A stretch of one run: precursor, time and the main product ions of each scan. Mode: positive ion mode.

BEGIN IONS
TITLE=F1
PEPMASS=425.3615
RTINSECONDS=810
425.359 999
270.973 91
121.089 81
116.059 66
316.013 66
163.144 63
134.996 62
175.047 58
408.368 58
287.246 55
406.360 55
216.915 54
384.957 54
206.889 53
382.146 51
423.355 50
358.972 48
423.188 48
365.293 47
311.248 45
379.208 44
151.130 43
243.072 42
395.133 40
294.899 37
354.972 37
407.360 35
345.186 29
287.270 25
421.033 24
END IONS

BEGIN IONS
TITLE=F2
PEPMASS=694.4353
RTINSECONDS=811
424.137 999
694.428 603
425.142 279
311.293 274
691.494 208
396.144 188
490.866 155
491.925 143
556.808 137
690.665 135
342.109 133
561.273 129
413.848 127
240.247 121
268.013 113
691.552 113
200.951 109
244.134 109
310.928 109
426.142 109
655.603 109
405.205 107
528.365 107
392.885 105
488.871 105
692.387 105
692.507 105
303.235 103
381.199 103
692.167 103
136.108 101
363.295 101
150.128 99
217.102 99
226.954 99
422.883 99
END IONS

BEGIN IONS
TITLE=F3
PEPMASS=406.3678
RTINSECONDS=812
406.364 999
135.004 93
264.269 86
184.074 71
187.946 52
363.792 52
205.192 50
350.181 50
145.101 49
218.209 47
337.147 45
364.354 45
364.924 44
345.315 43
404.300 42
167.997 42
368.381 42
200.949 40
263.720 38
264.765 37
342.278 37
362.907 37
125.000 36
163.149 36
204.890 36
271.897 36
395.244 36
179.186 35
269.014 35
344.188 35
183.049 34
270.973 34
135.112 33
271.238 32
404.244 32
362.336 28
END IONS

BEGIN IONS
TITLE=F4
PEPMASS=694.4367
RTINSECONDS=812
424.140 999
694.430 899
425.140 363
150.127 327
216.924 301
226.950 233
692.514 228
172.113 201
691.455 158
158.965 147
135.000 145
200.944 145
671.505 139
121.097 132
204.083 130
297.272 130
184.900 128
212.915 128
368.075 128
401.935 122
547.939 120
359.255 117
404.917 117
394.876 111
309.110 109
427.144 109
545.371 109
660.580 109
692.423 109
189.129 107
692.685 107
338.171 105
394.251 105
441.308 105
501.300 105
173.075 102
END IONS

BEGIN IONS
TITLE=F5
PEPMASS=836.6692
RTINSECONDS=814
836.669 999
226.954 492
150.128 460
652.595 410
146.982 242
653.603 235
494.564 231
173.078 170
430.905 162
612.629 162
776.598 158
175.121 151
566.888 151
777.602 142
354.370 138
294.869 136
327.918 125
651.543 125
702.826 123
466.532 121
580.359 121
217.109 117
413.278 114
495.556 114
679.793 112
123.116 110
174.129 110
200.952 110
184.072 108
308.830 108
364.879 108
629.553 108
633.864 108
831.640 108
498.906 106
553.525 106
END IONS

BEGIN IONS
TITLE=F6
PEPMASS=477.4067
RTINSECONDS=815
477.404 999
256.264 543
475.320 317
228.231 292
270.978 199
218.118 160
172.115 156
226.957 156
475.100 156
474.421 144
229.234 140
419.308 130
284.305 121
312.330 111
196.126 109
217.099 109
340.356 109
431.375 109
116.057 107
149.079 105
445.308 103
174.113 101
237.139 101
271.986 101
475.402 101
348.262 99
158.962 97
441.294 95
134.999 92
275.219 90
433.336 90
433.970 90
436.984 88
242.291 86
296.299 86
326.331 86
END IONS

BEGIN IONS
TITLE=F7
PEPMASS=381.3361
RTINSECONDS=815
381.332 999
338.339 170
175.970 123
169.989 112
226.952 112
175.949 109
150.127 97
227.953 94
243.112 92
336.946 90
168.997 87
135.003 85
147.003 84
230.889 82
243.942 80
363.326 77
379.224 77
315.196 72
107.966 68
200.969 68
336.154 55
172.220 49
END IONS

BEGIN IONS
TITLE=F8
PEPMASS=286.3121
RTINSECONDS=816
286.310 999
184.895 137
217.120 132
269.308 126
148.938 121
273.120 102
284.219 91
215.884 87
284.284 85
158.959 59
217.924 52
END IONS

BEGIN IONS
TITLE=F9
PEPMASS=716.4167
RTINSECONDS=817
716.412 999
226.951 226
714.590 196
150.129 176
447.908 150
313.171 146
647.556 141
110.031 139
577.556 137
184.065 135
578.572 131
508.882 128
135.123 126
152.134 126
714.656 126
282.089 124
569.493 120
455.762 118
514.879 118
631.572 118
311.290 115
714.452 115
304.995 113
574.195 113
672.589 113
322.142 111
576.493 111
472.903 107
208.894 104
336.928 104
468.817 102
239.230 100
352.894 100
200.946 98
316.133 98
712.644 98
END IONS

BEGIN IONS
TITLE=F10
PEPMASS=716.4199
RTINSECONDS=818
716.415 999
226.950 275
150.126 226
158.962 183
714.586 183
575.507 164
674.634 155
244.980 153
714.547 153
714.689 147
135.119 143
346.970 143
174.957 134
200.952 132
270.983 130
583.883 124
649.517 124
580.847 121
714.758 121
576.500 119
441.297 117
515.887 115
389.190 111
442.837 111
713.285 111
230.248 109
713.472 109
420.886 107
175.120 104
481.368 104
578.526 104
581.937 102
351.098 100
362.923 100
712.419 100
713.529 100
END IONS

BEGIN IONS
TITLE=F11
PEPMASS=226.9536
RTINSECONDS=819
171.073 999
134.964 628
145.953 515
200.104 474
186.123 464
143.955 453
210.122 443
225.144 412
172.989 391
184.198 360
186.147 299
169.069 278
123.118 247
END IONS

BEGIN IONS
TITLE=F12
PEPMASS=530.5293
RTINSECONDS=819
530.530 999
226.951 268
528.549 233
527.426 214
463.350 204
310.309 164
511.219 164
362.230 150
380.007 150
244.937 147
172.116 142
391.888 138
325.207 135
270.970 133
358.309 133
227.145 130
488.378 130
245.186 128
420.886 126
442.280 126
528.454 123
326.910 121
283.260 119
265.984 116
292.938 116
489.478 116
514.238 116
378.135 112
489.405 112
170.054 107
228.864 107
370.918 107
491.378 107
336.165 104
487.380 104
486.269 100
END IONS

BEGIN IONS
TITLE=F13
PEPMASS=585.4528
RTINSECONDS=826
585.455 999
583.487 983
150.126 685
149.100 351
581.826 290
582.401 290
220.047 269
135.000 253
226.947 253
123.090 236
253.878 228
322.867 224
529.395 224
582.883 224
199.145 220
245.230 216
286.033 216
314.998 212
151.131 208
542.437 208
582.496 208
284.296 204
527.318 204
173.085 196
309.183 196
363.921 196
542.358 196
173.127 192
184.887 192
239.122 192
349.187 192
352.895 192
583.593 192
553.361 188
583.347 179
312.960 171
END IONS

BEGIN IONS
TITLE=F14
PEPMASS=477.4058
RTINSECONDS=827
477.402 999
199.181 270
200.181 46
475.320 24
270.974 22
143.119 20
135.001 18
221.166 16
337.893 13
144.127 12
255.937 12
217.105 11
310.311 11
133.049 10
216.922 10
366.176 10
475.414 10
298.317 10
256.264 10
341.204 10
420.315 10
462.414 10
364.890 9
202.990 9
210.220 9
228.241 9
242.188 9
315.129 9
348.256 8
228.262 8
184.906 8
265.961 8
283.280 8
276.875 8
369.206 8
201.183 8
END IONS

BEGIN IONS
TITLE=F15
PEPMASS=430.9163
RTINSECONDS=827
226.950 999
158.965 210
159.972 151
184.879 140
149.018 129
385.352 124
416.183 122
162.119 117
206.114 117
429.305 117
260.928 113
184.111 104
389.343 104
429.335 104
294.951 102
428.358 102
390.381 100
343.225 97
214.156 91
237.227 91
428.307 91
429.318 89
415.295 86
245.227 84
362.929 80
318.867 73
216.926 71
358.155 64
197.981 60
279.947 53
END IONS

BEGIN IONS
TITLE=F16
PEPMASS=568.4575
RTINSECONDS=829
282.280 999
568.451 627
310.309 564
530.529 517
300.290 462
566.578 351
226.951 296
566.464 259
362.931 237
150.129 231
531.524 227
328.323 225
283.278 212
363.163 210
301.297 170
264.266 157
158.965 151
527.431 151
197.125 145
442.067 141
549.553 139
254.288 125
158.947 121
236.024 121
352.912 116
129.982 114
141.987 114
160.968 112
509.529 110
520.594 110
566.515 108
311.312 106
329.329 106
464.531 106
525.398 106
216.921 104
END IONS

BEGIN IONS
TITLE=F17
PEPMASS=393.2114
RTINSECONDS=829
393.210 999
391.206 189
313.157 168
333.117 163
90.977 160
158.969 160
145.103 152
323.053 152
390.971 149
203.062 146
184.887 144
354.988 144
306.895 141
391.305 141
349.269 139
226.944 136
265.974 133
129.987 130
311.114 107
308.012 101
391.341 101
391.270 99
END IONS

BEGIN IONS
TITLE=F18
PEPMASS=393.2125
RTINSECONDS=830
393.211 999
184.890 131
170.987 123
135.003 114
350.986 114
379.073 112
391.209 112
351.311 106
349.177 104
362.159 100
158.966 96
390.283 96
150.130 94
391.097 82
279.162 74
336.329 74
391.310 67
268.975 57
END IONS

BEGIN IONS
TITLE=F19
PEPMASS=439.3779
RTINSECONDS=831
439.376 999
437.234 198
98.069 83
145.106 74
371.160 70
301.208 68
419.268 68
253.147 65
262.945 65
396.326 64
436.366 62
287.311 61
402.020 60
310.301 59
421.344 59
305.190 58
398.226 58
279.232 56
123.112 55
436.454 53
226.953 52
395.326 49
400.218 49
173.075 47
230.242 47
398.373 44
419.345 44
437.365 43
437.294 42
151.146 35
435.045 29
END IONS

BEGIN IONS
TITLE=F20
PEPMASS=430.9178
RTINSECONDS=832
226.954 999
158.965 171
385.353 160
217.109 127
294.953 125
159.967 120
90.977 106
227.947 106
230.164 106
365.225 106
330.124 103
384.353 101
174.093 99
243.945 99
402.167 97
223.141 95
362.928 93
429.277 89
191.073 87
429.309 85
429.381 82
429.179 76
296.944 74
390.370 72
173.115 70
429.352 70
428.285 61
257.223 53
END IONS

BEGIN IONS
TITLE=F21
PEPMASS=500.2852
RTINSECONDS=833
500.283 999
461.338 308
310.310 281
226.952 253
158.962 112
497.577 97
462.344 77
498.396 69
109.100 51
377.099 49
135.001 47
185.884 47
498.519 47
498.582 47
294.935 47
453.437 47
453.501 47
312.320 46
419.304 46
189.985 45
462.278 45
227.956 43
362.934 43
459.320 43
497.538 43
252.106 42
270.970 42
216.921 42
457.347 42
431.065 41
460.319 41
497.414 41
320.871 40
412.364 40
455.198 40
381.770 39
END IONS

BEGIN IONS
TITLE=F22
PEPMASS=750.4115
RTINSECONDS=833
709.381 999
711.379 628
710.380 557
712.377 210
616.562 171
747.572 157
748.561 118
226.951 107
150.131 87
617.574 87
747.846 83
134.098 76
695.332 75
616.894 74
747.659 73
746.755 66
748.423 66
686.571 63
748.688 63
713.530 62
151.131 60
333.070 60
706.361 59
435.007 58
392.894 57
468.344 57
732.419 57
137.116 56
391.022 56
184.072 55
588.567 55
693.348 55
746.539 55
748.830 55
119.087 54
388.366 54
END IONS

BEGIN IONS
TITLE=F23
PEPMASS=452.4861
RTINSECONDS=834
452.482 999
256.264 177
228.231 166
161.130 123
102.090 116
195.121 109
230.136 108
450.476 96
409.362 94
450.218 93
140.146 91
257.261 88
135.001 83
200.202 81
270.970 81
330.978 78
381.304 76
229.231 75
386.975 75
449.395 68
450.331 65
352.898 63
133.979 61
257.925 60
434.476 60
341.204 58
257.079 53
201.104 51
406.404 50
END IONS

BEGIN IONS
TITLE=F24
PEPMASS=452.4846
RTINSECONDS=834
452.481 999
450.384 187
256.266 166
287.229 124
254.275 117
409.314 117
257.264 110
406.316 108
185.889 106
284.299 97
200.202 95
256.112 94
116.106 85
338.844 85
449.272 81
274.166 79
97.099 77
228.229 77
186.183 74
217.105 70
192.034 68
229.230 68
450.317 68
158.969 67
338.332 67
384.907 67
381.179 65
449.378 65
312.323 63
450.864 61
388.362 58
447.418 56
326.334 52
450.158 50
END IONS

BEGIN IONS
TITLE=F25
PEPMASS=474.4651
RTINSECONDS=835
310.310 999
311.313 170
474.462 115
270.976 46
363.170 32
135.003 23
224.200 21
269.863 20
471.108 20
167.988 19
337.022 19
200.950 18
404.925 17
472.113 17
472.488 17
226.956 17
336.927 17
472.398 17
406.966 17
471.326 17
305.214 16
431.340 16
268.966 16
472.321 16
203.065 15
218.930 15
436.985 15
150.132 15
172.123 14
230.919 14
313.361 13
403.948 13
326.906 12
472.368 12
END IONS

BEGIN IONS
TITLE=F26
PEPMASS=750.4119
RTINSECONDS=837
709.379 999
710.384 535
711.380 521
712.378 180
694.344 108
150.127 63
695.330 48
357.240 36
709.288 35
693.350 34
747.849 34
748.777 29
709.617 28
713.386 27
748.537 27
653.305 27
654.310 24
148.115 23
474.926 22
392.349 22
747.606 22
711.270 21
173.075 21
251.080 21
437.251 21
331.152 20
631.415 20
164.007 20
706.609 19
714.424 19
137.060 19
271.245 19
679.429 19
710.497 19
597.265 19
715.314 19
END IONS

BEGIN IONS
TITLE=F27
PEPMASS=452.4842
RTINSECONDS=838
452.483 999
228.234 162
450.378 86
216.928 73
109.100 70
97.103 68
379.247 66
449.492 66
124.121 65
167.992 62
102.090 59
317.940 58
337.849 57
144.141 56
214.253 56
372.168 54
270.285 53
214.218 52
200.199 51
261.137 51
256.261 50
270.976 50
306.136 50
163.142 49
414.270 49
220.074 48
181.949 45
450.352 45
140.148 44
226.950 43
450.190 41
312.323 40
449.331 37
END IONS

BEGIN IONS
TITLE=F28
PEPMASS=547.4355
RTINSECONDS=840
547.430 999
545.370 898
544.487 494
508.546 452
492.565 434
299.273 428
545.472 422
174.084 410
123.116 380
185.891 380
242.923 357
200.955 351
480.838 351
157.103 339
341.182 339
508.496 339
545.227 339
108.046 333
311.295 327
372.099 327
506.465 327
509.378 321
140.976 315
284.293 303
285.294 297
463.352 297
508.419 297
298.310 291
321.292 291
345.885 291
158.963 285
161.099 285
271.147 285
453.437 280
214.990 274
545.573 274
END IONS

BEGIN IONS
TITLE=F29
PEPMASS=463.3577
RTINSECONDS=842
461.340 999
463.354 705
461.391 383
270.314 372
217.126 339
260.951 333
136.020 322
214.256 322
226.947 289
195.058 283
135.121 278
426.161 278
173.075 272
270.973 272
157.088 261
429.240 261
161.127 255
242.287 255
435.372 255
135.003 250
158.961 250
367.243 250
405.314 244
200.952 239
141.019 233
211.034 233
221.079 233
446.345 233
419.332 228
461.473 228
172.108 222
371.665 222
348.801 216
95.086 211
222.149 211
422.365 200
END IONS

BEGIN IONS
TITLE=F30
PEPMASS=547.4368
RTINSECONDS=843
547.430 999
150.125 619
545.360 593
545.483 449
544.551 401
189.163 395
508.420 369
270.996 331
457.361 320
173.078 305
184.887 299
311.929 294
409.399 294
503.344 278
298.351 272
509.557 272
444.166 262
214.130 256
137.039 251
141.052 240
294.076 240
494.006 240
544.489 240
545.517 240
287.240 235
311.315 235
481.384 235
229.156 230
354.908 230
523.354 230
296.330 219
342.883 214
271.147 208
382.225 208
504.957 208
END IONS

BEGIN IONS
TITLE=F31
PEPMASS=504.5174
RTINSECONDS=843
504.511 999
463.358 699
256.263 606
461.338 513
465.359 460
464.356 423
284.297 378
312.318 340
172.113 299
502.431 273
466.373 254
460.380 247
466.491 232
158.964 225
352.150 225
329.318 221
502.299 221
100.073 206
471.385 202
501.354 202
293.163 198
135.003 195
270.314 195
489.439 180
197.133 176
305.158 176
462.328 176
437.135 172
437.224 172
437.289 172
445.102 168
467.358 165
102.094 161
326.015 161
436.981 161
502.339 153
END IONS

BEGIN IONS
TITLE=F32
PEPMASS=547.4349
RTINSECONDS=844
545.384 999
150.127 906
547.429 896
413.853 352
530.234 347
337.198 336
401.429 336
545.449 326
240.920 300
545.569 295
156.082 290
507.344 285
151.129 280
544.484 274
233.914 264
269.223 264
503.435 264
544.525 264
206.094 259
277.151 259
431.921 259
264.195 254
272.985 248
505.425 248
507.451 248
544.410 243
325.271 238
342.868 233
383.359 233
217.105 228
135.003 223
218.913 223
240.133 223
258.930 217
501.404 217
508.366 217
END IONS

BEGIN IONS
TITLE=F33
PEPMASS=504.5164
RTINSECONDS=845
504.511 999
463.351 650
462.340 396
284.292 355
502.427 349
465.374 319
464.350 288
502.342 288
501.415 258
218.157 225
123.941 221
406.938 218
460.974 215
388.851 211
434.916 208
501.345 205
143.094 198
169.100 191
270.985 191
135.000 188
243.945 184
461.336 184
172.121 181
465.308 181
185.133 178
193.028 178
221.977 178
239.237 178
437.256 178
151.134 174
432.293 174
447.398 174
242.288 171
217.111 168
437.872 168
358.306 164
END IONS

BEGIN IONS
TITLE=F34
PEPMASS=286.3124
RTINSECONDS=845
286.310 999
263.898 138
158.969 113
134.999 108
272.147 108
240.152 102
148.933 94
243.882 94
270.116 94
256.132 93
268.310 89
244.150 57
216.918 45
END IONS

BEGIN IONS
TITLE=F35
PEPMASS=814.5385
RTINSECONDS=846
150.128 999
814.532 539
184.076 266
336.929 183
811.521 175
751.555 171
135.110 135
658.767 133
492.550 131
812.728 127
427.029 125
217.104 121
137.113 119
812.145 119
812.657 119
610.925 115
791.525 115
746.588 114
151.134 110
554.469 110
811.613 110
212.246 108
270.974 108
384.189 108
527.341 108
812.812 108
302.027 106
474.931 106
535.310 104
812.536 102
174.127 100
406.954 100
756.605 98
812.582 98
261.138 96
775.448 96
END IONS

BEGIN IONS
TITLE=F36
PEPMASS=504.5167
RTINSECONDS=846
504.514 999
256.267 381
463.358 367
501.414 367
502.331 332
284.293 297
502.373 227
463.404 224
462.334 213
270.312 205
502.448 192
396.417 186
466.489 178
323.168 167
256.308 159
270.973 151
463.460 151
132.981 146
217.105 143
242.932 143
382.416 143
173.083 138
465.326 135
467.306 135
464.383 127
260.948 124
359.229 124
460.376 122
466.339 122
252.874 119
464.103 119
159.090 113
392.977 113
464.341 113
466.380 111
END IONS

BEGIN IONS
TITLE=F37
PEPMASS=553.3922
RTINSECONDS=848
553.390 999
550.629 680
551.630 589
313.183 326
314.173 133
551.510 123
551.436 116
513.415 115
551.563 112
216.918 107
323.122 97
550.442 96
150.123 94
314.254 90
298.303 80
172.116 78
313.373 78
199.165 75
298.344 75
254.288 73
551.548 73
551.884 73
255.289 69
551.364 69
227.202 68
485.345 67
516.506 67
201.164 65
311.297 65
305.159 64
315.172 64
526.446 64
550.573 64
253.226 62
268.307 62
549.530 62
END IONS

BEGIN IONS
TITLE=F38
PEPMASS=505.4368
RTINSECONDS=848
505.435 999
256.266 193
284.297 95
503.440 83
503.383 68
461.338 68
503.531 66
464.353 65
461.380 64
200.952 62
199.193 60
465.364 57
280.304 51
297.297 50
270.318 50
463.362 50
144.134 49
437.236 49
238.256 46
340.360 46
254.279 46
479.335 46
257.266 44
233.187 42
256.307 42
236.980 42
326.338 42
241.103 41
321.860 41
503.742 41
199.221 40
265.948 40
354.373 40
496.119 40
503.322 40
421.291 39
END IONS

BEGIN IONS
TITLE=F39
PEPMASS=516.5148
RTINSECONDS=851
516.511 999
514.439 200
226.949 184
514.531 182
378.314 157
150.128 147
371.194 145
445.304 136
452.193 136
275.269 129
447.905 129
246.994 127
135.005 122
479.361 122
324.196 120
243.942 117
352.390 117
244.981 115
284.266 115
381.378 115
472.259 115
311.192 113
189.073 110
270.315 110
294.948 110
451.983 110
472.369 110
489.426 110
280.261 108
481.284 108
514.314 108
177.049 106
379.907 106
242.964 104
473.366 101
513.407 99
END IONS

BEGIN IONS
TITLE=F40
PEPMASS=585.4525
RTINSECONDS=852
585.448 999
150.128 100
583.444 99
529.384 95
158.964 70
582.495 68
135.001 66
530.383 65
582.611 65
544.541 53
177.171 45
334.165 45
167.108 42
218.127 42
300.152 40
310.322 40
500.380 39
568.450 39
107.966 39
256.907 39
543.450 38
548.388 38
287.976 37
334.322 37
270.993 36
333.167 36
583.312 36
132.990 35
542.410 35
582.428 35
500.442 35
254.279 34
223.156 33
284.213 33
315.010 33
473.315 33
END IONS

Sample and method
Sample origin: Fusobacterium nucleatum
Mass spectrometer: maXis
Sample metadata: material: biofilm extract
Data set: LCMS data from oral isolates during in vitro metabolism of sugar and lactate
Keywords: oral bacteria
MassIVE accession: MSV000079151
